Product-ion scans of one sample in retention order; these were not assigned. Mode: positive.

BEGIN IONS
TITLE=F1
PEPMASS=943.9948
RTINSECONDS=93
943.9909 100
677.9824 10
312.9598 8
678.0128 6
250.1161 6
738.9754 6
435.4787 5
679.0100 5
565.9612 5
227.9163 5
241.9418 5
327.9912 4
290.9764 4
445.0123 4
657.9750 4
789.9732 4
621.9061 3
267.8230 3
END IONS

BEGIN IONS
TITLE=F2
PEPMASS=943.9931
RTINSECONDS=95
943.9924 100
901.9951 6
566.9710 5
626.2468 4
791.0107 4
481.1242 3
321.9336 3
378.8118 3
902.9983 3
902.0671 3
643.9711 3
677.8903 2
694.0178 2
306.2497 2
379.6516 2
268.1300 1
558.9348 1
END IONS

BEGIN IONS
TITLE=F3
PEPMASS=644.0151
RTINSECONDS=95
644.0076 100
496.2385 30
341.0904 30
191.0813 25
284.8886 24
247.0954 18
537.0098 18
540.9480 17
583.3135 10
566.9155 5
END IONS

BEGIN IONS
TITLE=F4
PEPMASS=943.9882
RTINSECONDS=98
943.9932 100
320.9143 10
792.0039 9
658.0130 7
902.9660 7
433.9012 6
525.9634 5
924.5380 5
371.9506 5
512.8880 5
901.9767 4
789.9849 4
491.9561 4
902.0241 3
678.6408 2
END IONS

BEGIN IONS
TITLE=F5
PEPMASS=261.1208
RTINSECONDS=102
188.1090 100
185.1337 96
136.0494 80
157.0774 70
234.1301 69
219.1072 60
237.9444 56
244.1498 55
203.0809 40
233.1328 39
END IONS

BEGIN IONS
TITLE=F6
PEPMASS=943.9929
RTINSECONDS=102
943.9921 100
666.5809 7
287.8918 6
288.0024 6
413.2436 6
516.1921 5
288.9066 5
631.7908 5
657.9730 5
247.9227 5
545.9521 5
723.6895 5
790.9549 4
515.9847 4
881.3513 4
342.9439 4
453.9483 3
643.9367 3
END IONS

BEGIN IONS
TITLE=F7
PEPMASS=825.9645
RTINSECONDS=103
825.9650 100
245.8959 31
693.9351 21
581.9423 21
673.9402 11
378.8915 11
447.4536 9
265.9086 9
625.9753 9
579.9108 8
263.8986 8
274.9362 8
299.1675 8
582.9514 8
299.9354 7
582.8997 7
491.0454 7
587.3004 7
END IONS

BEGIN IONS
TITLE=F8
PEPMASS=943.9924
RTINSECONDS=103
943.9963 100
421.0127 8
245.9399 7
306.8698 5
552.8991 5
885.8769 5
406.1377 4
790.0110 4
677.8231 4
688.8380 4
940.9796 4
659.8266 3
902.0224 2
END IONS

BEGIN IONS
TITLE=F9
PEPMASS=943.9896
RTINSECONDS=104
943.9973 100
545.8923 11
330.9688 10
609.0594 9
453.0117 9
411.9188 9
657.9769 8
368.9765 8
454.9535 8
677.9759 8
480.4033 7
239.9363 7
424.4806 7
882.0197 6
419.0139 6
247.9347 6
344.8041 6
679.9649 6
END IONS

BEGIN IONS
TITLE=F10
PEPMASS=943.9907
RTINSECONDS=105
943.9899 100
269.1353 11
901.9800 9
494.0846 6
236.9615 6
789.9898 6
370.8510 5
935.8343 5
554.2711 4
657.9315 4
549.6821 4
565.9714 4
407.9239 4
658.3450 3
849.9714 3
677.9914 3
928.5634 2
END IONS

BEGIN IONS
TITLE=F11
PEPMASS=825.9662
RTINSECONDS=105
825.9616 100
245.8956 12
263.9006 10
693.9471 7
337.9057 5
357.8996 5
675.8949 5
289.9012 5
583.8016 5
469.9341 5
315.8946 5
563.9376 4
321.9328 4
582.9036 4
822.0162 4
473.9942 4
572.0267 4
281.9225 4
END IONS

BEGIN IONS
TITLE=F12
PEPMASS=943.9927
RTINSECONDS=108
943.9940 100
424.4688 10
242.0757 8
649.3469 7
555.0244 6
357.9142 6
246.9094 6
789.9736 5
164.8087 5
566.9518 5
904.0225 4
906.5284 4
677.9313 4
658.6364 3
657.7756 3
680.0800 3
622.0211 2
657.9509 2
END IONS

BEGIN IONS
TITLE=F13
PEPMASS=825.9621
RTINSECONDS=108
825.9695 100
581.9205 16
469.9118 14
357.9110 12
243.8927 9
225.0948 7
171.9540 6
263.9047 6
470.9095 6
252.8927 6
711.9704 6
396.9128 6
595.9933 6
405.8994 6
321.9294 5
245.1078 5
355.9167 5
766.9705 5
END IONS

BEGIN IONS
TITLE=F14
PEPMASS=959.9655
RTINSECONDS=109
959.9747 100
957.9914 60
441.1403 22
578.1838 21
561.9267 20
424.4776 19
789.9925 19
546.9383 18
903.0592 17
922.0170 15
545.9542 14
639.9387 14
902.9281 10
941.3318 10
456.2681 9
721.9062 9
544.9488 8
805.9799 6
END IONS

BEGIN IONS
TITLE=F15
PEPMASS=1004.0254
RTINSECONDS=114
943.9960 100
274.0684 15
945.0215 12
771.1219 11
943.9232 7
283.1084 7
426.1213 7
298.0125 7
544.9542 7
356.0056 6
790.0012 6
535.6312 5
620.1239 5
739.2454 5
686.3900 4
618.2297 3
END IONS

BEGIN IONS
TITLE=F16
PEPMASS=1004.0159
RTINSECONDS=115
943.9761 100
250.9060 18
944.9980 17
944.9477 13
469.4825 9
527.9550 9
901.9654 8
400.7207 7
917.2943 6
722.5114 6
745.0477 6
709.1517 5
305.9250 4
END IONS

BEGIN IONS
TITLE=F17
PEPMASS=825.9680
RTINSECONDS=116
825.9633 100
469.9309 8
245.8909 8
693.9703 7
581.9334 7
695.9302 5
577.9742 5
693.9310 5
488.9262 4
583.9173 4
275.8460 4
675.9770 4
456.0924 4
243.8941 3
376.9112 3
484.9512 3
247.9321 3
471.9257 3
END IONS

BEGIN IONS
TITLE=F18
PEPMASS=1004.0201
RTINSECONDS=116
943.9971 100
944.9918 36
494.8145 16
504.0475 11
712.0623 10
284.1075 10
677.9708 10
705.0453 10
299.0707 9
910.1404 9
413.9198 9
415.0492 9
944.0901 9
404.8285 8
487.0793 8
747.0261 8
318.0781 8
419.1150 8
END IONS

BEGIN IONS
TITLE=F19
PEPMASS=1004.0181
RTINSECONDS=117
943.9864 100
944.9821 51
660.3144 19
944.0872 18
471.0213 17
236.9571 16
454.9520 14
574.9981 12
616.6327 12
1000.1847 12
817.1254 11
943.7712 10
943.8405 10
617.2859 9
349.0339 7
609.5565 7
813.2125 6
283.1149 6
END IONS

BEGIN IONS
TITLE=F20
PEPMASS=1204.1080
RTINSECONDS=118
283.1055 100
943.9851 49
284.1063 17
795.1589 7
944.9917 7
945.0355 6
713.0193 5
1015.2579 5
947.0110 4
1112.0040 4
944.8923 3
946.0077 3
662.8804 3
943.8274 3
1038.8219 3
END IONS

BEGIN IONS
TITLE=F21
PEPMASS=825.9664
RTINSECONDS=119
825.9690 100
693.9410 20
175.9910 16
266.8947 14
412.9422 13
333.9165 12
691.4204 12
337.9010 12
472.7328 11
245.8859 11
573.0740 11
789.9918 11
471.1780 11
583.9244 11
183.9542 11
747.0126 11
581.9416 10
305.9156 9
END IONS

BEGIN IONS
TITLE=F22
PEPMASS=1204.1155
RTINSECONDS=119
943.9965 100
283.1087 78
944.9846 26
284.1060 15
680.1683 12
243.0396 11
284.0645 9
885.2714 8
945.1556 8
583.3508 7
488.9108 7
750.6921 7
419.0290 6
946.0114 6
507.5552 5
633.0842 5
944.9279 5
772.1797 4
END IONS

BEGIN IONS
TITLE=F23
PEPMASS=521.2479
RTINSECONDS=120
261.1242 100
262.1363 30
262.0888 19
313.1996 17
154.0736 17
475.9537 17
482.9689 16
261.1937 16
95.0152 13
453.9521 13
197.1008 13
321.9159 12
387.2761 12
338.1642 11
403.1372 11
367.1861 10
370.9841 8
172.9680 7
END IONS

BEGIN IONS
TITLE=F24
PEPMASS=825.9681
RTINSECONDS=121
825.9655 100
469.9173 23
275.9081 21
581.9294 21
355.9168 20
520.4331 19
247.8832 18
248.9184 18
247.9034 17
250.9059 15
677.9659 15
561.9487 15
244.8793 13
263.9015 13
284.9003 13
320.9237 12
471.9196 12
531.9374 12
END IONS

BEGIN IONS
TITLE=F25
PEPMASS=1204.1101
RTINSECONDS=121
943.9935 100
283.1049 88
944.9995 10
945.0463 9
943.8135 8
341.0498 7
285.1173 7
904.0331 7
943.8544 7
945.9886 6
676.1123 6
774.3386 5
284.1074 5
728.1821 5
261.1308 4
605.1459 4
439.2096 4
972.0049 4
END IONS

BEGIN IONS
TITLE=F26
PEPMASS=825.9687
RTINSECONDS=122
825.9671 100
581.9369 20
245.8878 17
247.8761 15
233.9415 10
360.8862 9
266.8819 8
468.9169 7
258.9651 7
271.9343 7
613.8777 6
286.1133 6
427.9232 6
693.9546 6
263.8956 6
583.9285 6
248.8926 5
714.8961 5
END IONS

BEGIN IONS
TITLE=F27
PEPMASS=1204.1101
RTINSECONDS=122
943.9938 100
283.1059 70
944.9818 18
284.1190 10
219.0430 9
945.8976 7
1143.8210 6
901.9145 6
889.0027 6
275.0901 6
855.4136 5
895.8110 5
262.1279 5
284.0847 5
979.7786 5
853.9522 4
1006.9611 4
115.9623 3
END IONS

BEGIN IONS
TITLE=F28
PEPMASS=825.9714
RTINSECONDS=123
825.9720 100
243.8931 14
581.9266 13
245.8970 12
263.9031 11
469.8330 9
212.9012 8
433.1888 7
471.1644 7
175.9958 7
268.8799 7
254.9312 7
561.9365 7
583.9356 7
375.9203 6
243.9449 6
339.8909 6
469.9219 6
END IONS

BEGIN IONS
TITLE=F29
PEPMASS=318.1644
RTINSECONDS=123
300.1725 100
244.1662 97
244.1251 37
136.0712 35
227.1213 33
292.1636 32
129.1024 31
245.1289 28
254.1199 27
301.1794 26
130.0865 22
148.0860 21
255.0906 21
237.1375 21
255.1131 20
181.0942 19
256.1218 19
254.1595 18
END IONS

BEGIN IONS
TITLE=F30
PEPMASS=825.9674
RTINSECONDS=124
825.9619 100
263.9009 11
337.8940 9
357.9109 8
411.9419 8
301.0790 7
171.9566 7
250.9077 7
170.9705 6
581.9162 6
243.8940 6
531.2626 6
245.8898 5
563.9505 5
391.2132 5
155.9827 5
489.9340 5
673.9282 5
END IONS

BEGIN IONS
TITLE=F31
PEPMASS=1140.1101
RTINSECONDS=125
943.9869 100
945.0082 38
939.3550 34
788.3354 27
342.8877 18
452.9481 18
383.8272 17
489.7194 13
620.0126 12
824.6837 12
777.0775 10
947.1542 10
758.8307 10
703.0163 9
965.9601 9
943.8018 7
331.0034 6
727.0274 5
END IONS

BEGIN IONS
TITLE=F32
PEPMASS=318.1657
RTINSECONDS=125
244.1631 100
300.1753 71
255.1129 60
318.1688 41
181.0980 35
147.1147 31
226.1585 30
245.0910 26
227.1110 22
153.1062 15
84.0759 15
217.1284 14
126.0721 12
103.0547 11
131.9000 11
217.1061 11
205.0278 10
283.0829 10
END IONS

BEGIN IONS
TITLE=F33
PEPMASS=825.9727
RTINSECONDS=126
825.9650 100
581.9351 39
357.9002 17
337.9047 15
326.9079 14
264.8830 14
471.9930 12
387.9413 11
254.9334 11
598.8103 11
693.9454 10
275.0924 10
695.9506 10
446.9996 10
245.8758 10
342.8984 9
579.9418 9
303.1555 9
END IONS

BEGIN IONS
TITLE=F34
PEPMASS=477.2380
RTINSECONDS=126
229.1528 100
249.0942 70
477.2404 59
157.0950 27
230.1609 26
214.0501 25
124.0356 19
250.0928 18
312.1982 15
159.0745 14
181.1241 13
346.1512 13
168.0715 12
201.1267 12
219.1407 12
227.0708 10
152.0393 10
321.1893 10
END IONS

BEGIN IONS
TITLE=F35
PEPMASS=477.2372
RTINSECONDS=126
229.1545 100
249.0917 58
477.2350 44
250.0893 12
150.0508 10
346.1372 10
185.0953 8
475.2553 6
460.7926 6
395.2330 5
369.1906 5
231.1609 5
448.6676 5
169.1057 5
218.1288 5
231.1342 5
214.0557 4
230.1545 4
END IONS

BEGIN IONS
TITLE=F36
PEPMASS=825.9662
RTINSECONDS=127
825.9633 100
693.9594 17
582.9041 13
469.9130 12
261.9032 12
339.9043 9
247.8864 9
822.0189 9
245.8874 9
263.8972 9
335.8587 8
581.9576 8
266.8755 7
272.9288 7
309.8991 7
657.1734 7
691.2582 7
384.2725 7
END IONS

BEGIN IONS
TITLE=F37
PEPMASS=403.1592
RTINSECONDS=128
403.1545 100
244.1332 60
236.1724 20
202.1130 19
271.2084 18
359.9107 17
84.0755 16
369.1660 16
177.0896 15
247.1582 15
261.1343 14
213.0068 12
299.1901 12
396.2499 10
300.2134 9
382.2307 8
244.1040 5
130.0391 5
END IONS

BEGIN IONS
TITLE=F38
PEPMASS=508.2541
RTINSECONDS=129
508.2527 100
227.1145 16
110.0722 15
391.2087 12
437.2225 7
392.2211 5
417.1887 5
326.1500 5
215.1519 4
307.1221 4
228.1213 4
181.1063 4
209.1012 4
351.2303 3
166.0212 3
333.1373 3
167.0663 3
207.0990 3
END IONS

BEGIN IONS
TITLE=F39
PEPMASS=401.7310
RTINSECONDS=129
244.1288 100
299.2085 36
130.0526 20
227.1068 18
200.1448 18
147.0808 16
101.0626 13
245.1481 12
261.1232 12
184.1431 11
182.1067 10
84.0797 10
207.1294 9
202.1275 9
126.0536 9
156.1201 8
262.1342 8
335.1801 8
END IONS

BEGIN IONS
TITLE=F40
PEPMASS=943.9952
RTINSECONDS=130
943.9968 100
232.0811 15
531.2741 14
358.1383 13
376.1024 13
394.1445 13
724.6189 12
734.2935 11
454.1167 9
502.3139 9
186.9835 9
789.9957 9
746.1555 9
648.6367 8
451.9464 8
619.7280 8
902.0119 6
589.2041 5
END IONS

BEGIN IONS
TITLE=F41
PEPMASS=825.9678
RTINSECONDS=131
825.9691 100
581.9270 25
263.9068 23
693.9407 20
261.9036 15
247.8941 14
582.9199 11
561.9421 11
262.0127 10
277.9261 10
657.2741 10
265.8978 8
429.9209 8
449.9156 8
675.9972 7
623.2684 7
338.8890 7
433.9532 7
END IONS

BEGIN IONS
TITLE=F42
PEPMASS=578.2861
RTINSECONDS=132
314.1719 100
578.2798 100
229.1550 93
266.1231 78
350.1331 66
235.1177 61
217.1183 51
315.1747 47
245.1291 38
185.0920 38
363.1783 37
575.2802 37
576.2795 27
259.0750 25
254.1125 25
391.1698 24
318.1720 24
120.0506 24
END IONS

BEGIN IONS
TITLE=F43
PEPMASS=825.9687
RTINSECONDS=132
825.9605 100
213.0193 18
252.9288 18
581.9359 17
243.1121 16
319.9504 16
266.8864 15
696.8843 15
695.9380 14
569.2571 13
559.9325 12
336.8969 12
364.9577 12
232.9225 11
352.9499 11
391.9442 11
185.9568 11
264.8846 10
END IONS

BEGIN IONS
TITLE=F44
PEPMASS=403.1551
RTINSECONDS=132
403.1555 100
136.0791 22
244.1277 21
245.1376 20
86.0980 12
264.1667 11
358.0824 11
181.1352 10
369.1931 10
351.2220 10
239.0637 9
181.0943 9
379.6711 8
166.0480 8
233.1561 8
299.1963 8
276.1626 8
198.1000 7
END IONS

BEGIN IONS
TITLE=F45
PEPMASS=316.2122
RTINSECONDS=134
316.2087 100
116.0772 20
228.1024 18
124.1195 15
230.1162 15
270.0416 13
102.0928 10
279.2268 5
201.1261 4
END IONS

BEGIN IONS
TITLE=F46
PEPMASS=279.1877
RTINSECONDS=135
116.0707 100
212.1386 30
197.1770 28
240.1399 25
186.1380 21
132.0739 21
165.1360 21
200.9559 19
256.1551 19
127.0883 18
268.1647 18
203.1732 17
169.1493 17
230.1456 15
255.1514 13
226.1576 12
178.1691 12
181.1323 11
END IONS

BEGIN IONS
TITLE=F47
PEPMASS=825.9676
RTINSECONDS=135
825.9564 100
693.9429 25
249.0038 12
583.9523 12
355.9151 11
320.0300 11
685.2683 9
228.0851 9
245.8881 9
250.8989 9
243.8911 8
695.9272 8
496.2867 7
788.9458 7
368.1817 7
675.9973 7
401.1392 7
449.9120 7
END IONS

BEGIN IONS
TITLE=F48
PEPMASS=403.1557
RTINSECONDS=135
403.1540 100
239.1658 19
131.0862 18
231.8879 18
244.1288 18
136.0714 17
228.1294 17
311.1501 16
391.1968 15
175.0895 15
174.0269 12
240.1396 12
298.1660 11
348.1993 10
362.2572 9
END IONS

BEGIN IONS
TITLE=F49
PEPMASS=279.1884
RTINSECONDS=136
116.0723 100
212.1390 35
255.1228 19
117.0706 17
263.9681 15
167.1108 15
227.1006 15
116.0304 14
198.1484 14
84.0855 13
213.1534 13
245.1127 12
84.0432 12
228.1606 11
257.2025 11
230.1473 10
256.1358 10
267.1828 10
END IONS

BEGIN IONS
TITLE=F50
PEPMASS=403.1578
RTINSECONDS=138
403.1581 100
166.1010 8
215.1436 8
181.0894 7
219.1094 6
244.1669 6
120.0796 5
385.2248 5
369.1896 5
241.0248 4
387.1960 4
387.0111 4
401.1512 4
240.1319 3
245.1130 3
END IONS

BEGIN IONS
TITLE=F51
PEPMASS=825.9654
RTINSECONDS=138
825.9663 100
245.8965 21
274.9366 11
579.9407 10
581.9412 10
583.8731 9
265.9046 8
256.9439 8
693.9391 7
447.9201 7
259.9576 7
402.1666 7
607.0616 7
329.9124 6
583.9453 6
824.4091 6
393.2157 6
467.9351 6
END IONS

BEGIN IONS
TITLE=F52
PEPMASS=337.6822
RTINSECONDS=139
244.1301 100
116.0719 28
171.1170 26
227.1088 23
143.1200 22
283.1157 16
129.0808 14
110.0723 14
245.1426 12
251.1282 12
239.1478 10
198.1226 10
301.1572 10
261.1328 10
298.1841 9
166.0561 9
172.1210 9
181.1279 9
END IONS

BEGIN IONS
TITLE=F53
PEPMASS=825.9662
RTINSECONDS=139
825.9643 100
693.9573 20
263.9012 14
304.9413 12
255.9327 10
227.9371 10
315.8893 9
399.1350 9
237.9678 9
484.0625 8
234.9216 8
581.9544 8
183.9087 8
566.2375 8
237.0182 7
582.9063 7
469.9113 7
318.9091 7
END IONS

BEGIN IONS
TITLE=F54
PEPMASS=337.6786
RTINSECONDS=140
244.1287 100
143.1184 67
171.1119 34
245.1313 15
147.0764 12
233.1317 10
227.1010 9
144.1270 8
261.1364 8
268.1650 7
130.0487 6
136.0732 6
172.1104 4
116.0725 4
118.0014 4
262.1268 3
END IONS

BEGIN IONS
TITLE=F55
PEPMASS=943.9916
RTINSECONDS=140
943.9927 100
696.3347 11
802.2142 9
443.0139 9
767.4217 9
348.9819 9
724.2340 8
757.2303 8
553.2151 8
301.1232 8
504.2515 8
603.3539 8
450.9722 7
430.1222 6
718.3178 6
433.1811 6
677.9749 6
469.1813 6
END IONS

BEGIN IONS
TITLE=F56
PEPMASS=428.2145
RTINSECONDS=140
217.1193 100
269.1129 51
110.0720 39
191.0786 36
380.1819 34
397.1699 30
160.0902 29
391.1826 27
207.1364 22
254.0593 21
319.1442 21
363.1727 21
104.0549 21
197.1177 21
195.0770 20
208.1073 19
415.1880 19
196.0910 18
END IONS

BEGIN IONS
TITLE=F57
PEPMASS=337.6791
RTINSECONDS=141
244.1290 100
143.1187 44
171.1141 40
245.1344 14
233.1295 11
261.1225 9
144.1203 7
147.0765 7
227.0938 5
172.1137 4
268.1679 4
234.1286 3
130.0494 3
226.1125 3
END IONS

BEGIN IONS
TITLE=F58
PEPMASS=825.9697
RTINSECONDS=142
825.9648 100
263.9021 22
266.8846 15
265.9022 13
677.9842 10
467.9215 9
514.1929 9
581.9289 9
695.9094 9
376.8910 8
429.9724 8
719.3228 8
565.9678 7
602.9271 7
245.8961 7
375.1425 7
369.9141 7
790.0267 7
END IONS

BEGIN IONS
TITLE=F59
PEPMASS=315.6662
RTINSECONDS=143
272.1385 100
229.1561 37
104.0521 26
255.1125 20
309.1947 16
102.0589 14
129.1065 14
180.1119 14
200.1548 14
86.1012 13
147.0785 12
244.1321 11
130.0542 11
185.1317 11
268.1378 10
304.1689 10
256.0974 10
263.1395 10
END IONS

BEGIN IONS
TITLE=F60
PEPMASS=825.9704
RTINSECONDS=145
825.9664 100
693.9492 17
449.9079 16
238.9816 13
263.9072 13
335.9116 13
653.3245 13
357.8971 12
273.9118 11
581.9188 11
784.1863 10
693.7581 10
245.8901 9
436.9467 9
539.9323 9
696.8748 9
268.8854 9
360.9095 9
END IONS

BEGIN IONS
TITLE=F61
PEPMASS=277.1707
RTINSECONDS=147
183.1475 100
211.1453 75
227.1015 70
244.1304 68
245.1344 44
130.0511 37
169.1372 28
249.1638 24
147.0765 23
84.0441 22
101.0704 20
136.0834 18
212.1404 16
265.1812 15
273.1300 12
265.7839 11
184.1585 11
183.2104 10
END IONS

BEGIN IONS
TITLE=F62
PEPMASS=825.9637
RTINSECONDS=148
825.9742 100
693.9453 19
355.9134 15
177.9824 13
243.9024 12
449.9039 11
583.9387 11
581.9015 11
664.2111 10
230.1205 10
233.1653 9
276.0744 9
284.0479 8
287.8921 8
541.9238 8
264.9050 8
561.9324 8
605.3162 7
END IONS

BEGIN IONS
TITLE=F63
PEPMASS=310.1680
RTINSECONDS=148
244.1644 100
104.0490 52
245.1259 31
279.0788 29
246.1763 28
244.1377 28
84.0819 26
228.1096 22
230.1610 21
120.0690 20
129.1024 20
150.0690 20
176.0686 20
218.1376 20
251.9131 7
226.2332 5
END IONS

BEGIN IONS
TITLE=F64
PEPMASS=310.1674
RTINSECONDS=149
244.1667 100
104.0537 87
217.1344 27
245.1265 23
147.1122 21
107.0601 18
245.1702 17
230.1134 17
211.1455 16
120.0771 15
226.1530 13
287.0511 13
105.0571 12
209.1249 11
153.1014 10
216.0334 10
294.0912 10
300.1596 10
END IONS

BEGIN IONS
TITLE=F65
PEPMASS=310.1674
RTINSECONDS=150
104.0533 100
244.1667 40
106.0516 13
300.1670 11
310.1711 10
245.1263 10
129.0995 8
217.1342 8
110.0711 8
254.1313 8
147.1155 8
105.0570 6
226.1532 6
153.1096 5
286.1413 5
120.0855 5
147.0794 4
173.1098 4
END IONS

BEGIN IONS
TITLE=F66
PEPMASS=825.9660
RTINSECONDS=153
825.9658 100
581.9341 12
337.8961 11
335.9067 8
263.9003 7
243.9024 6
316.8675 6
565.9351 6
388.6727 6
248.8887 5
441.9784 5
693.9476 5
291.9525 5
299.9214 5
167.1150 5
738.3555 5
453.9478 5
584.9302 4
END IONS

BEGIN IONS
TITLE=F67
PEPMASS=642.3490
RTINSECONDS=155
642.3523 100
226.1239 68
472.2502 54
473.2516 46
245.1070 44
327.1617 42
364.0558 30
269.0968 29
247.1341 27
403.1453 27
355.1610 26
382.0845 24
280.1687 24
455.2079 23
535.3463 23
167.0892 23
229.1156 22
259.0866 21
END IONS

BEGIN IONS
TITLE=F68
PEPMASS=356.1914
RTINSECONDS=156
356.1959 100
271.1442 15
191.1440 14
164.1101 13
110.0731 11
149.0268 11
101.0721 11
283.0576 10
344.1177 10
241.0617 10
243.1146 9
273.1571 9
326.0644 8
114.0894 5
END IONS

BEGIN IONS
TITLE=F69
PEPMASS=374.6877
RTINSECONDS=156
244.1677 100
167.0832 75
233.0919 35
261.0921 32
245.1680 31
215.0838 30
340.1356 29
185.0905 18
243.0779 16
329.1635 11
147.1191 10
129.1063 9
244.0718 9
245.1161 9
300.1765 9
120.0885 8
130.0930 8
259.2041 8
END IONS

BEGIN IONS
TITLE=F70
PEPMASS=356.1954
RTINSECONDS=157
356.1963 100
244.1194 20
197.1214 17
251.1157 17
313.1174 16
211.1060 15
228.1123 14
272.1364 14
343.1068 13
226.1097 13
321.1524 12
185.1648 11
211.1405 10
325.1748 8
271.1395 8
END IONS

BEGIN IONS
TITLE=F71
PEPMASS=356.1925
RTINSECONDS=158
170.1380 100
263.1384 100
197.1145 94
178.0571 88
215.0912 87
314.1223 75
263.0833 69
302.2012 56
284.1181 38
334.1800 21
END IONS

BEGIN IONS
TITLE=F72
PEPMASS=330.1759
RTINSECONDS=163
245.1163 100
171.1124 59
217.1343 37
268.1620 25
116.0655 22
148.0488 20
273.1394 18
215.1186 16
285.0732 15
269.1753 11
246.1095 11
269.1156 10
169.1378 8
228.9546 6
288.9240 5
END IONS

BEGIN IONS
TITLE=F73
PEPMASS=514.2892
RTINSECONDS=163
229.1542 100
241.1279 43
297.1645 40
400.1819 37
301.0891 33
253.1294 32
193.0734 30
303.1382 29
176.9419 25
411.1855 23
484.1904 23
512.2431 23
224.9391 22
413.2520 22
216.0771 21
474.9395 20
244.9420 13
232.0437 13
END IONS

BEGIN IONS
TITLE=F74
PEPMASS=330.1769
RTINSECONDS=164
245.1184 100
246.1093 52
217.1319 37
148.0590 33
205.0348 30
227.1049 28
102.0491 25
171.1173 24
319.1098 23
268.1699 23
223.1492 21
316.1442 21
299.1602 19
199.1342 17
237.1379 17
198.1223 14
202.1404 14
217.1782 7
END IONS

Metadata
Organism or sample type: Staphylococcus aureus
Acquired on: maXis
Run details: extract: ethyl acetate/methanol 50/50, SPE Oasis HLB; material: bacterial isolate extract; clinical group: atopic dermatitis
Data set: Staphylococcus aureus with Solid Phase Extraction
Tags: metabolomics, LC-MS
